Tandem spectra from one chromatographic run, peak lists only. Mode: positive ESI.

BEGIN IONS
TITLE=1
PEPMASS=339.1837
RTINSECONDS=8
109.037 6
144.969 5
149.068 5
166.206 5
203.083 5
236.913 6
254.928 9
258.949 5
337.171 7
339.183 100
END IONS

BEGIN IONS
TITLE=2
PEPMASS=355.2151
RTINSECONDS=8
105.039 4
131.056 5
159.092 4
161.072 3
216.099 3
229.105 3
243.120 3
265.117 3
353.200 37
355.214 100
END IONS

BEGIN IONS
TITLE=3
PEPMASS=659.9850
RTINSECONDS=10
325.203 8
327.218 16
339.183 70
340.187 26
341.199 100
342.203 20
343.213 16
355.179 18
355.215 21
359.211 7
END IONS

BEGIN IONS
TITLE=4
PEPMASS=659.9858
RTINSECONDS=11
327.217 12
339.184 73
340.186 24
341.199 100
342.204 26
343.212 11
353.198 11
355.178 13
355.216 22
357.197 10
END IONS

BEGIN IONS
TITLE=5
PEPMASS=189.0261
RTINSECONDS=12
82.974 32
100.988 100
101.989 14
119.001 90
120.002 12
127.991 10
128.988 33
137.015 57
139.016 11
147.000 24
END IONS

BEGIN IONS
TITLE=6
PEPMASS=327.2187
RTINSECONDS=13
162.971 14
182.941 47
184.941 14
190.969 39
200.953 53
201.955 18
218.967 100
219.967 31
220.966 21
258.949 19
END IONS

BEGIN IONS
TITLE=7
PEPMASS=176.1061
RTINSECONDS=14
71.013 13
75.009 15
84.994 95
85.998 5
114.062 19
116.078 6
117.025 30
128.080 14
174.091 61
176.106 100
END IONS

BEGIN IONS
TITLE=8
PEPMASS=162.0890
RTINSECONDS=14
84.994 10
98.065 2
102.060 20
103.008 7
114.061 3
116.078 44
117.081 4
130.059 3
160.074 6
162.089 100
END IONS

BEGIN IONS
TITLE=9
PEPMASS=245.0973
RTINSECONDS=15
137.045 29
150.054 18
151.061 9
155.057 7
184.063 26
186.079 100
187.082 8
209.073 11
230.073 27
245.097 49
END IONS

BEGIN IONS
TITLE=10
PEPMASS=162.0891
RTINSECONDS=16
84.995 6
98.065 2
101.028 2
102.060 18
103.007 7
116.078 37
117.080 3
130.059 3
160.073 9
162.089 100
END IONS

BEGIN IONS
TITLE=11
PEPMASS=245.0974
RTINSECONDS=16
137.045 31
150.054 20
151.061 9
155.057 10
184.063 27
186.079 100
187.082 8
209.073 11
230.072 32
245.098 48
END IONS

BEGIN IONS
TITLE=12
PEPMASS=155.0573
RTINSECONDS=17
68.013 3
95.028 19
109.046 100
110.053 66
111.060 8
137.045 12
155.057 46
END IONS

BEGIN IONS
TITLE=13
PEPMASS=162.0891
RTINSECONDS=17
84.996 7
91.021 5
101.028 14
102.061 23
103.009 6
116.078 62
117.080 6
144.055 8
160.074 8
162.089 100
END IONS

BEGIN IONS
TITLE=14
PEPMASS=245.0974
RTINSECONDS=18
137.045 31
150.053 19
151.061 9
155.058 10
163.063 9
184.062 25
186.079 100
209.073 9
230.072 26
245.098 45
END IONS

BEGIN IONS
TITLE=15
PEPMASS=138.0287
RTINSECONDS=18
65.001 5
77.998 16
79.006 6
92.017 46
93.024 19
94.032 55
95.035 6
96.012 10
110.030 15
138.029 100
END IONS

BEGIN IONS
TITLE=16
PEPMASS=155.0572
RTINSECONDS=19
68.013 3
95.028 22
109.046 100
110.053 65
111.059 7
137.044 12
155.057 46
END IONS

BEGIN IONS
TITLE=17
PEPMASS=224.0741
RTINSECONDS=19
103.023 15
118.036 38
146.034 100
147.042 25
151.050 29
161.024 28
162.031 15
163.042 12
176.049 60
178.065 92
END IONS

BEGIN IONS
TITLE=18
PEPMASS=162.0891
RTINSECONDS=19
91.022 8
102.060 9
115.025 33
116.078 40
117.039 18
143.047 48
144.056 100
145.059 16
155.038 8
162.090 56
END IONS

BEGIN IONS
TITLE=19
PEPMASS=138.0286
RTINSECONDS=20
65.001 5
77.998 14
79.006 10
92.017 45
93.024 14
94.032 50
96.013 10
110.030 16
136.013 4
138.029 100
END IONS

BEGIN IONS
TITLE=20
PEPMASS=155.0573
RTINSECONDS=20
68.012 4
95.028 17
109.046 100
110.053 65
111.060 5
137.045 13
155.057 44
END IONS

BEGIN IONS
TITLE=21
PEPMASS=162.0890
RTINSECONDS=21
80.912 6
84.994 7
88.044 9
102.059 13
116.077 18
117.043 8
143.046 15
144.055 38
150.923 6
162.089 100
END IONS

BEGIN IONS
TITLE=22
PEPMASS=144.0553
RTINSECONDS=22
77.003 10
97.042 9
103.023 15
115.025 33
116.032 13
117.028 15
121.990 9
128.027 21
142.041 14
144.055 100
END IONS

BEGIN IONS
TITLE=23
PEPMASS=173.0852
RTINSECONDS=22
84.995 4
90.869 5
103.022 9
128.036 4
130.039 4
143.047 17
144.055 100
145.058 13
149.988 4
155.038 3
END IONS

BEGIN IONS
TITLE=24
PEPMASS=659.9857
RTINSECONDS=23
325.205 7
327.216 6
339.182 43
340.188 18
341.197 47
342.200 13
343.183 6
355.214 9
657.368 100
658.367 40
END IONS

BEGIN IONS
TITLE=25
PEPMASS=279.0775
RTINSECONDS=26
92.017 28
108.014 66
122.044 8
124.059 100
125.062 8
155.987 52
186.012 42
204.024 65
213.095 23
279.077 12
END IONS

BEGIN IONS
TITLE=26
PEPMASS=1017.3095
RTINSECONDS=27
152.046 64
295.048 9
321.028 100
322.032 20
331.119 69
332.121 13
472.099 11
500.095 27
501.097 8
651.161 9
END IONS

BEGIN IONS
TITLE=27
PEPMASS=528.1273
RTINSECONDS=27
123.015 23
135.018 18
152.046 96
153.050 13
162.030 14
164.047 10
321.027 16
519.121 23
519.624 15
528.128 100
END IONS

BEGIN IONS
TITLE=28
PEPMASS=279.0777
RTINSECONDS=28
92.017 36
95.028 7
108.014 71
122.044 7
124.059 100
155.988 44
186.012 25
204.024 46
213.095 22
279.077 11
END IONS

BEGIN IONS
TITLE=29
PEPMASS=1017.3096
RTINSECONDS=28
152.046 70
295.048 10
321.029 100
322.033 20
331.119 72
332.122 15
472.100 11
500.093 24
651.161 8
830.224 11
END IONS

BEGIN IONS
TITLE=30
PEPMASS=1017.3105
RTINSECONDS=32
150.031 15
152.046 77
321.029 100
322.033 16
331.119 70
332.122 16
500.096 24
651.160 13
667.158 13
846.221 15
END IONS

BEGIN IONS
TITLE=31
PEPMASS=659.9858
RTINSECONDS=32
327.219 14
339.185 57
340.181 23
341.198 100
342.204 33
343.212 20
344.215 11
355.180 18
355.211 41
357.201 13
END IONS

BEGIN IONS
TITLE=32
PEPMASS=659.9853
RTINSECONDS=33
327.216 14
339.184 60
340.187 30
341.199 100
342.203 18
343.213 18
355.181 18
355.218 31
356.218 15
357.194 18
END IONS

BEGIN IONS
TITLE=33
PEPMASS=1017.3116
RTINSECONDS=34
152.046 78
295.048 14
321.029 100
322.031 16
331.117 58
490.110 11
500.094 38
501.099 11
649.149 17
650.146 11
END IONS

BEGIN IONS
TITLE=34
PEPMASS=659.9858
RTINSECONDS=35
327.219 18
339.185 100
340.186 22
341.197 98
342.207 16
343.211 19
355.179 17
355.212 35
356.216 16
357.195 20
END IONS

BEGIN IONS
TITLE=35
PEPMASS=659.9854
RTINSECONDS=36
327.218 22
339.185 100
340.185 44
341.200 87
342.203 17
343.212 26
353.199 18
355.182 18
355.213 28
356.216 23
END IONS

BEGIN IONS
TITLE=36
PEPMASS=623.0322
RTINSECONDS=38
331.944 12
393.964 22
413.971 15
415.967 11
455.984 19
475.989 21
477.985 35
540.004 88
558.016 29
623.032 100
END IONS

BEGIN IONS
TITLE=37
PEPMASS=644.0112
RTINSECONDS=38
325.168 9
325.202 75
326.209 24
327.183 9
327.220 100
328.223 18
339.185 39
340.185 19
341.201 44
644.010 38
END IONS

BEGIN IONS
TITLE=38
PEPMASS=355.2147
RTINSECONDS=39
131.057 5
135.053 9
155.060 6
157.077 5
159.095 7
171.092 6
189.106 5
289.017 5
353.200 32
355.213 100
END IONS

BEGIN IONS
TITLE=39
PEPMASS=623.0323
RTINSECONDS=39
393.962 20
413.971 10
415.968 13
455.983 17
475.990 19
477.985 35
540.004 85
541.005 8
558.016 27
623.031 100
END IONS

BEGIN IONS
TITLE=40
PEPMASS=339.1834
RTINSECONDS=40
121.036 7
157.079 9
177.102 7
179.084 6
207.083 15
221.100 10
223.046 8
277.168 32
337.155 6
339.184 100
END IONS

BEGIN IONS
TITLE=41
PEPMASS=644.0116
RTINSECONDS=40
325.203 45
326.209 9
327.219 100
328.225 24
339.185 32
340.187 9
341.197 34
342.201 5
355.213 5
644.016 16
END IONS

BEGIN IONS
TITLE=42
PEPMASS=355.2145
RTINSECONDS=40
95.054 6
119.057 6
129.039 5
131.059 7
158.990 6
159.094 8
171.097 7
176.869 5
353.200 34
355.216 100
END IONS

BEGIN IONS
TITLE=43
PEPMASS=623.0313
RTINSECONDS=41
393.963 21
413.970 14
415.966 12
455.981 16
475.990 20
477.986 32
540.004 92
541.008 12
558.015 28
623.032 100
END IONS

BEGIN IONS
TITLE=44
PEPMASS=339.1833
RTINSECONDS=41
87.011 7
111.049 11
133.073 8
161.074 8
179.084 9
207.083 9
277.162 7
309.203 6
337.166 9
339.184 100
END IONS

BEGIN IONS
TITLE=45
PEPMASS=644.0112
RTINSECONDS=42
325.203 51
326.207 13
327.181 12
327.219 100
328.220 29
339.183 60
340.186 18
341.198 43
342.199 14
644.007 30
END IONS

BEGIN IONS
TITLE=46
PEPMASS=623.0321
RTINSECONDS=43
331.944 11
393.963 18
413.970 13
415.965 11
455.982 14
475.989 20
477.985 35
540.004 85
558.015 26
623.032 100
END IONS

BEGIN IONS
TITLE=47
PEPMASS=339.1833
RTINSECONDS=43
98.955 6
133.074 9
135.054 6
161.074 5
167.084 6
173.078 5
207.080 7
254.190 6
256.937 5
339.183 100
END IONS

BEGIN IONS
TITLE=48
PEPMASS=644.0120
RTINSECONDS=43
325.204 49
326.208 16
327.219 100
328.188 6
328.221 21
339.184 58
340.186 16
341.196 43
342.201 25
644.013 14
END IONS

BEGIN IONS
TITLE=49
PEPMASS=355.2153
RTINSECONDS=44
135.053 5
145.073 8
155.062 6
158.094 6
173.075 6
175.089 6
179.082 5
221.116 7
353.197 29
355.214 100
END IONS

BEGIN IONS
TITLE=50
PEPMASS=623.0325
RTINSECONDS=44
331.944 11
393.964 21
413.972 10
415.967 11
455.985 16
475.990 19
477.985 34
540.005 81
558.014 29
623.032 100
END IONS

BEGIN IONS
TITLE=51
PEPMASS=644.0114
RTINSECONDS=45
325.204 51
326.207 25
327.221 100
328.223 14
339.182 60
340.188 20
341.197 52
342.204 18
343.210 10
644.011 24
END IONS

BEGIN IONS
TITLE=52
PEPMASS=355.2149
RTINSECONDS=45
79.020 4
119.056 4
121.076 4
143.064 8
161.071 6
186.080 4
187.130 4
228.913 4
353.198 33
355.214 100
END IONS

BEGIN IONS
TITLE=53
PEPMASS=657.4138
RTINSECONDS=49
325.204 7
327.221 8
339.183 100
340.186 22
341.198 79
342.202 13
353.197 18
354.202 6
355.180 11
355.215 22
END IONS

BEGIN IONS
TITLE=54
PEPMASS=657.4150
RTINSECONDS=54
327.219 10
339.182 100
340.186 22
341.199 66
342.203 13
343.213 11
353.200 12
355.180 11
355.216 25
357.196 9
END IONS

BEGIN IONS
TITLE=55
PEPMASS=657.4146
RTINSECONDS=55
327.217 8
339.184 100
340.186 22
341.199 75
342.203 13
343.211 9
353.198 14
355.177 16
355.215 16
357.188 6
END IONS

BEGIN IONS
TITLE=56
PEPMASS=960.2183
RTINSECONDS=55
337.162 9
339.183 100
340.186 26
341.199 94
342.202 23
343.211 12
353.195 7
357.195 6
644.012 57
645.022 10
END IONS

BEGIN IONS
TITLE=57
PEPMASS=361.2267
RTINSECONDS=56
119.056 14
131.057 24
145.074 16
159.094 24
169.078 17
171.095 15
183.096 14
185.113 22
197.115 15
361.227 100
END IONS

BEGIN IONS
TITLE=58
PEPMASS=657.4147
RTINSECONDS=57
325.205 6
339.184 100
340.187 29
341.200 75
342.201 14
343.213 12
353.199 15
355.181 15
355.216 31
357.194 8
END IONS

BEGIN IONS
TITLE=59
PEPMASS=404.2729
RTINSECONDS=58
119.059 3
133.040 3
133.076 4
135.087 2
163.049 2
213.144 3
342.200 4
374.254 2
390.209 16
404.273 100
END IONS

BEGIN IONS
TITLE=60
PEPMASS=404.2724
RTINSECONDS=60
93.037 5
119.055 6
144.967 4
221.005 4
261.932 4
278.913 4
341.202 6
357.159 5
390.211 12
404.272 100
END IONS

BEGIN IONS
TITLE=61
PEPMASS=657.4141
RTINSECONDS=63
327.216 8
337.168 6
339.183 100
340.187 25
341.197 48
342.200 8
343.217 9
353.199 10
355.183 15
355.213 17
END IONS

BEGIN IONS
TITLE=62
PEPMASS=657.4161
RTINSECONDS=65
325.203 7
327.217 8
339.183 100
340.185 19
341.199 51
342.203 8
353.201 12
355.182 15
355.215 26
357.190 9
END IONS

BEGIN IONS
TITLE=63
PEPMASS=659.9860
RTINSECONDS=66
325.202 13
327.217 20
339.182 78
340.188 25
341.198 100
342.201 28
343.214 16
355.180 14
355.216 22
359.210 19
END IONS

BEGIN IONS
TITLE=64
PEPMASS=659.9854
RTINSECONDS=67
327.215 13
339.183 55
340.186 19
341.199 100
342.203 19
343.207 13
355.178 17
355.213 20
357.194 10
359.211 10
END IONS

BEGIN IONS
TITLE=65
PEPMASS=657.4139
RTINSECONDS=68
325.202 7
339.182 100
340.186 25
341.199 66
342.202 13
353.201 23
354.201 10
355.178 20
355.215 23
357.192 7
END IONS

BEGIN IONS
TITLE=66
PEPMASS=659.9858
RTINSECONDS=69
327.222 18
339.183 70
340.187 32
341.199 100
342.203 29
353.201 13
355.178 19
355.216 34
357.193 18
359.210 13
END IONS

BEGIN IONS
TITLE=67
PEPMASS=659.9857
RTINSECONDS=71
327.218 13
339.183 56
340.185 23
341.200 100
342.200 20
343.213 19
355.179 16
355.214 24
356.218 10
357.194 13
END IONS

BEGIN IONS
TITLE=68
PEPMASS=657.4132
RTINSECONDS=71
339.183 100
340.186 26
341.199 65
342.205 11
343.213 14
353.200 17
354.205 10
355.178 18
355.214 20
357.194 13
END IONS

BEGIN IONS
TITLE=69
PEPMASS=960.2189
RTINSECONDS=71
325.202 7
337.172 4
338.169 6
339.182 100
340.186 22
341.198 94
342.204 24
343.209 4
355.184 3
644.010 65
END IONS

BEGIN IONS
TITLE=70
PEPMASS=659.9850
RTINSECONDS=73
325.201 9
327.218 14
339.184 75
340.185 22
341.199 100
342.203 27
343.210 14
355.179 22
355.214 18
357.194 12
END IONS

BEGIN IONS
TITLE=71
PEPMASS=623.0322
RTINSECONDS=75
331.944 10
393.963 15
413.970 13
415.967 13
455.983 16
475.989 20
477.985 33
540.005 86
558.016 28
623.032 100
END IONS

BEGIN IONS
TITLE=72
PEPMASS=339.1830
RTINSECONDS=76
121.040 10
133.076 8
145.073 6
157.079 5
159.091 6
171.096 5
215.135 5
323.189 6
337.165 9
339.181 100
END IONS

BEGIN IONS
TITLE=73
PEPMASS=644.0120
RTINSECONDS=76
325.203 61
326.204 9
327.218 100
328.222 18
329.231 9
339.187 66
340.186 24
341.198 44
342.202 13
644.005 16
END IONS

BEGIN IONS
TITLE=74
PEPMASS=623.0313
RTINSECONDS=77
331.944 11
393.963 21
413.972 12
455.982 17
475.991 18
477.985 35
540.005 85
541.006 10
558.016 31
623.032 100
END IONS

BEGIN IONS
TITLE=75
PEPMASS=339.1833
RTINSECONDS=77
107.055 11
121.075 6
131.059 5
134.080 5
201.108 5
337.168 12
339.182 100
END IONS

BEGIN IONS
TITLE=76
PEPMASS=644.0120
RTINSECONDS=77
325.204 60
326.209 10
327.182 12
327.219 100
328.222 27
339.184 52
340.184 17
341.198 57
342.202 10
644.013 25
END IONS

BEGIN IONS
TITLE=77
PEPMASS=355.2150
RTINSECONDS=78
109.072 5
133.073 5
157.075 6
159.054 4
183.092 6
214.892 4
243.074 4
353.156 6
353.200 24
355.215 100
END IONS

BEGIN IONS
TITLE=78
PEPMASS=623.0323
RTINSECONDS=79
331.944 10
393.963 20
413.969 11
415.966 12
455.982 16
475.989 19
477.985 32
540.004 81
558.016 28
623.031 100
END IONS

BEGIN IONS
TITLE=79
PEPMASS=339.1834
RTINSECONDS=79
79.019 6
119.057 6
121.074 5
159.092 5
167.083 5
179.084 5
250.966 5
281.179 7
337.167 7
339.182 100
END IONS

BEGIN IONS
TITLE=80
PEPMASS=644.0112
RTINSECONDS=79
325.204 72
326.205 18
327.219 100
328.224 30
329.230 9
339.184 66
340.187 15
341.199 62
342.198 11
644.008 30
END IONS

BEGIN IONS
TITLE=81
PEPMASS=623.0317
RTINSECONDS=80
331.943 11
393.963 21
413.971 14
415.966 11
455.983 16
475.990 20
477.987 33
540.004 81
558.015 29
623.031 100
END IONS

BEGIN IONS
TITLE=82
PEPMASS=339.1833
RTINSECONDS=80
135.089 7
144.964 5
145.079 5
157.077 6
165.105 5
194.087 5
238.926 5
311.182 7
337.169 10
339.182 100
END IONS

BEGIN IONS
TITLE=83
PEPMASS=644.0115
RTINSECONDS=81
325.203 54
326.209 9
327.219 100
328.221 12
329.227 6
339.183 42
340.187 11
341.198 41
343.212 7
644.012 27
END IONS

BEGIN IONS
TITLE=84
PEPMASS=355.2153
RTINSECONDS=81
147.089 5
171.093 4
175.116 4
197.115 6
225.110 5
353.200 25
355.215 100
END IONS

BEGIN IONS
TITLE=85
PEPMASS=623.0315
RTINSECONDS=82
393.963 17
413.971 14
415.966 13
455.981 19
475.990 18
477.986 33
540.004 89
541.006 11
558.015 29
623.032 100
END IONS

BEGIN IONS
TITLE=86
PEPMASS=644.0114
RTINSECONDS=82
325.203 48
326.203 18
327.220 100
328.221 17
339.184 63
340.188 17
341.200 32
342.202 12
343.202 4
644.012 21
END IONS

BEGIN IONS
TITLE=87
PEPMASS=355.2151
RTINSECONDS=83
105.039 4
144.901 4
157.074 5
159.093 6
173.110 6
211.130 5
275.098 4
339.171 4
353.200 35
355.216 100
END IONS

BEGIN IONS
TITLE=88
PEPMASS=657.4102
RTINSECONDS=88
327.217 9
339.183 100
340.188 27
341.197 68
342.201 18
343.216 7
353.199 20
355.177 13
355.216 19
356.217 8
END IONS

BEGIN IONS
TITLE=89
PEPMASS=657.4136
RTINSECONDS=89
327.215 8
339.184 100
340.188 29
341.199 61
342.202 14
353.202 16
355.178 14
355.218 16
356.215 10
357.194 9
END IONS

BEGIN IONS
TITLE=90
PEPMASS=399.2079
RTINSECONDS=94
115.932 2
133.943 3
229.900 2
333.190 2
339.183 32
340.185 7
341.201 9
342.203 3
357.193 2
399.207 100
END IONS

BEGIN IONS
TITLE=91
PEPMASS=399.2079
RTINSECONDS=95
115.934 2
227.049 2
240.899 3
337.160 2
339.183 41
340.184 5
341.199 20
357.184 4
381.205 3
399.208 100
END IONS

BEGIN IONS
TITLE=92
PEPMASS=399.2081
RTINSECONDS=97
131.948 7
233.850 6
246.933 6
316.968 6
339.185 82
340.191 12
341.199 59
342.204 8
397.194 13
399.206 100
END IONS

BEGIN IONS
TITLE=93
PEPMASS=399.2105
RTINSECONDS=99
115.931 12
119.055 6
243.041 5
311.942 5
337.167 6
339.183 100
340.187 13
341.197 45
342.206 6
399.207 30
END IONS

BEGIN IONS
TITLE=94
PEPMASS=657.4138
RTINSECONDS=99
325.204 11
339.185 100
340.188 26
341.199 96
342.206 15
353.199 21
355.181 23
355.214 29
357.191 15
359.211 15
END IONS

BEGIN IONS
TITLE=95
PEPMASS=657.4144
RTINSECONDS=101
327.215 11
339.183 100
340.187 19
341.199 62
342.203 12
353.201 15
355.179 14
355.217 16
357.194 13
359.210 10
END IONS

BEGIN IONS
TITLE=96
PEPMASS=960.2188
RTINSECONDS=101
325.202 4
337.170 6
339.185 87
340.187 21
341.199 100
342.204 14
343.221 4
357.192 3
644.012 42
645.006 8
END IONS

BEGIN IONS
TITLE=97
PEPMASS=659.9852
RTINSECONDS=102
327.220 15
339.184 48
340.186 20
341.198 100
342.203 22
343.211 11
355.181 23
355.214 16
357.194 23
359.212 18
END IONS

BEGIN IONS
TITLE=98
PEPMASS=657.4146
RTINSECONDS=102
327.216 7
339.184 100
340.187 21
341.199 66
342.202 23
343.213 8
353.201 11
355.178 12
355.214 17
357.194 17
END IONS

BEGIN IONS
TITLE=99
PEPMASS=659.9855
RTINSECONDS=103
327.217 14
339.183 68
340.188 20
341.199 100
342.200 21
343.212 16
355.179 22
355.215 29
357.195 36
359.210 12
END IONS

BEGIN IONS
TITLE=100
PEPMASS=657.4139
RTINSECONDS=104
327.217 10
339.183 100
340.186 19
341.200 65
342.202 13
343.211 8
353.199 14
355.176 16
355.213 21
357.193 15
END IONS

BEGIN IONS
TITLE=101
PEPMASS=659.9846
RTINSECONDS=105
325.205 12
327.217 13
339.183 72
340.185 15
341.199 100
342.201 26
343.213 18
355.180 15
355.213 13
357.195 21
END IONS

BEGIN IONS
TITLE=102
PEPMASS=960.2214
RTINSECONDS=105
325.200 9
327.217 4
339.183 100
340.187 21
341.199 93
342.204 23
355.185 3
357.192 6
644.009 60
645.015 10
END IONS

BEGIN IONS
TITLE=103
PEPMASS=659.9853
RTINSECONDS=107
325.203 12
339.182 67
340.187 27
341.199 100
342.202 24
343.214 15
355.174 15
355.215 17
356.217 13
357.194 19
END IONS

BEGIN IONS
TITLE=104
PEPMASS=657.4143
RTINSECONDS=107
327.216 6
339.183 100
340.186 20
341.198 58
342.203 14
343.211 6
353.199 15
355.180 13
355.214 17
357.198 8
END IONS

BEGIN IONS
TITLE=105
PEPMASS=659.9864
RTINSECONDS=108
327.217 16
339.181 61
340.190 21
341.199 100
342.203 24
343.211 22
355.179 22
355.214 28
357.194 14
359.213 12
END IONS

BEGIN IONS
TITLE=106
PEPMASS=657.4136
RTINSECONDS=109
327.220 8
339.184 100
340.187 23
341.200 74
342.204 12
343.217 12
353.199 14
355.186 10
355.218 18
356.188 6
END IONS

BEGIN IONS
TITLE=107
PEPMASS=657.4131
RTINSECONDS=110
327.220 16
337.167 11
339.183 100
340.185 28
341.199 74
342.200 14
353.199 14
355.180 19
355.217 19
357.194 11
END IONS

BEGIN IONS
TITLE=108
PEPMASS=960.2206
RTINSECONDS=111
325.205 4
339.184 100
340.187 27
341.198 97
342.202 20
343.209 11
355.179 3
644.009 42
645.013 5
646.026 4
END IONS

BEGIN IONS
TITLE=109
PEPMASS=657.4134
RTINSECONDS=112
327.219 10
339.183 100
340.186 21
341.199 65
342.203 14
343.214 13
353.202 11
355.181 16
355.215 24
357.194 13
END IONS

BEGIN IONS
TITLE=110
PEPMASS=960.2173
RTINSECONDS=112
325.209 5
337.168 6
339.183 100
340.187 24
341.198 79
342.202 10
343.214 11
357.190 8
644.013 57
645.019 7
END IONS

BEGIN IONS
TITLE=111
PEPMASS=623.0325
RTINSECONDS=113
331.944 10
393.965 21
413.972 12
415.968 11
455.983 14
475.991 17
477.986 31
540.004 82
558.014 27
623.031 100
END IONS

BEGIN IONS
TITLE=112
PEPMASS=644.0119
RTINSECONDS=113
325.205 54
326.206 15
327.217 100
328.221 30
339.183 73
340.185 17
341.198 51
342.200 9
343.204 6
644.011 18
END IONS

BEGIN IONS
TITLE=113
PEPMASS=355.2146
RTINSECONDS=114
90.946 5
107.056 4
115.028 5
119.055 7
143.059 5
171.083 4
177.065 6
251.163 5
353.199 29
355.213 100
END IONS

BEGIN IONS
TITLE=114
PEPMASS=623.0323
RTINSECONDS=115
331.944 10
393.964 21
413.973 12
415.967 11
455.983 18
475.990 16
477.985 35
540.004 83
558.015 27
623.032 100
END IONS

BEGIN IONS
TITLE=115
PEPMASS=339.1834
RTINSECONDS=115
136.082 5
145.076 7
151.083 5
162.106 6
163.112 11
173.075 5
176.121 9
230.172 5
246.170 15
339.183 100
END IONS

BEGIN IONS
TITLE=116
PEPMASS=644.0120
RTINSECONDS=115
325.203 77
326.203 13
327.216 100
328.224 29
329.232 12
339.183 80
340.186 24
341.200 96
342.204 13
644.016 27
END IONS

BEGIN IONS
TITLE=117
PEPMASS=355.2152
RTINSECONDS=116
90.942 5
93.039 4
159.056 5
177.067 9
183.029 5
201.107 7
224.917 4
339.184 6
353.199 38
355.214 100
END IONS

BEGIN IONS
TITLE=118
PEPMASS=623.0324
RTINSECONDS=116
331.944 10
393.963 19
413.970 12
415.967 12
455.984 17
475.990 20
477.986 32
540.004 80
558.015 26
623.033 100
END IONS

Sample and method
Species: Sarcophyton glaucum
Acquired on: maXis
Preparation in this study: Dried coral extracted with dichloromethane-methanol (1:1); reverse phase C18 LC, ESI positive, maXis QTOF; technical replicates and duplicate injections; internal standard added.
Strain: S. glaucum clade F
Method: C18 reverse phase, ESI positive, maXis
Latitude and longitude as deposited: 7.27 N, 134.53 E
Extract: dichloromethane-methanol (1:1)
Material: soft coral crude extract
Setting: Short Drop-Off
Project: Sarcophyton coral samples from Palau
